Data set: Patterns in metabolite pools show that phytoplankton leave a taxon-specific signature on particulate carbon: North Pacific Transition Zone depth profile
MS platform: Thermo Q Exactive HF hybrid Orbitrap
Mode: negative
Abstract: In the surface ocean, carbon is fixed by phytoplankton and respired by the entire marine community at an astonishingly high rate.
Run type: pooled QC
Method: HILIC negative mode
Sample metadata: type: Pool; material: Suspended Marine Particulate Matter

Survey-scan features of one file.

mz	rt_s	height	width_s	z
101.023	543	1.5e5	41	-
115.076	544	5.2e5	230	-
61.009	544	2.3e5	48	-
129.055	544	1.7e5	31	-
61.017	544	5.3e5	43	-
145.051	545	3.8e5	5	-
227.561	545	2.5e5	46	-
120.056	545	1.3e5	13	-
114.055	546	2.3e5	15	-
298.687	546	1.5e5	23	-
160.842	547	4.9e5	40	-
139.016	547	4.6e5	9	-
162.840	547	2.6e5	18	-
263.740	547	2.2e5	35	-
254.882	549	1.0e5	5	-
121.099	549	8.4e4	7	-
89.023	550	1.9e5	60	-
223.894	550	1.4e5	14	-
178.844	551	5.2e5	45	-
184.823	551	4.1e5	33	-
256.086	551	2.8e5	41	-
85.028	551	1.7e5	18	-
296.689	551	1.6e5	16	-
219.898	551	1.4e5	8	-
81.045	551	1.1e5	5	-
313.696	553	1.9e5	16	-
102.055	554	9.5e4	8	-
102.988	554	2.0e5	31	-
61.004	554	1.5e5	9	-
88.003	554	1.2e5	40	-
137.940	554	7.6e4	5	-
60.967	555	5.1e5	5	-
394.818	555	3.4e5	17	-
311.698	555	2.4e5	13	-
213.073	555	1.1e5	6	-
260.781	556	3.9e5	9	-
256.785	557	2.8e5	10	-
339.905	559	4.4e5	13	-
68.013	560	2.8e5	25	-
123.055	560	1.8e5	29	-
81.045	560	1.7e5	7	-
148.051	560	1.5e5	13	-
136.051	560	1.4e5	10	-
98.024	560	1.2e5	39	-
214.833	561	2.8e5	9	-
76.990	561	1.7e5	22	-
268.072	561	1.6e5	16	-
269.747	561	1.2e5	5	-
90.970	562	4.3e5	31	-
212.835	563	2.3e5	8	-
150.067	563	1.0e5	8	-
261.730	564	3.8e5	8	-
60.957	564	3.2e5	34	-
255.736	564	2.7e5	7	-
227.561	564	1.9e5	9	-
60.974	564	1.8e5	19	-
61.009	564	1.6e5	24	-
116.928	564	1.3e5	17	-
170.996	564	1.1e5	5	-
107.035	565	5.3e5	11	-
348.870	565	5.3e5	8	-
249.971	565	1.4e5	14	-
76.969	565	1.3e5	21	-
100.039	565	1.1e5	21	-
350.868	565	9.8e4	6	-
91.029	566	2.9e5	5	-
127.896	566	2.7e5	10	-
82.029	566	2.5e5	17	-
82.040	566	1.8e5	6	-
223.798	566	1.5e5	7	-
132.984	566	9.8e4	20	-
182.810	566	8.8e4	12	-
211.786	567	3.3e5	10	-
215.781	569	4.6e5	11	-
61.028	569	1.6e5	4	-
217.779	569	1.6e5	11	-
221.801	569	1.2e5	9	-
184.007	569	9.3e4	20	-
266.741	570	1.3e5	17	-
112.998	570	1.1e5	28	-
91.039	570	1.0e5	23	-
180.813	571	4.3e5	14	-
180.066	571	1.4e5	18	-
114.055	571	7.6e4	5	-
145.051	572	4.6e5	9	-
132.056	572	3.8e5	17	-
92.024	572	3.2e5	7	-
157.051	572	1.9e5	18	-
110.035	572	1.8e5	24	-
124.051	572	1.8e5	25	-
107.043	572	1.8e5	18	-
260.981	572	1.7e5	13	-
213.073	572	1.0e5	16	-
258.983	573	1.9e5	11	-
138.019	573	1.3e5	42	-
173.828	573	3.1e5	15	-
121.051	573	1.5e5	5	-
150.067	573	1.5e5	13	-
130.040	573	1.5e5	6	-
102.055	573	1.4e5	17	-
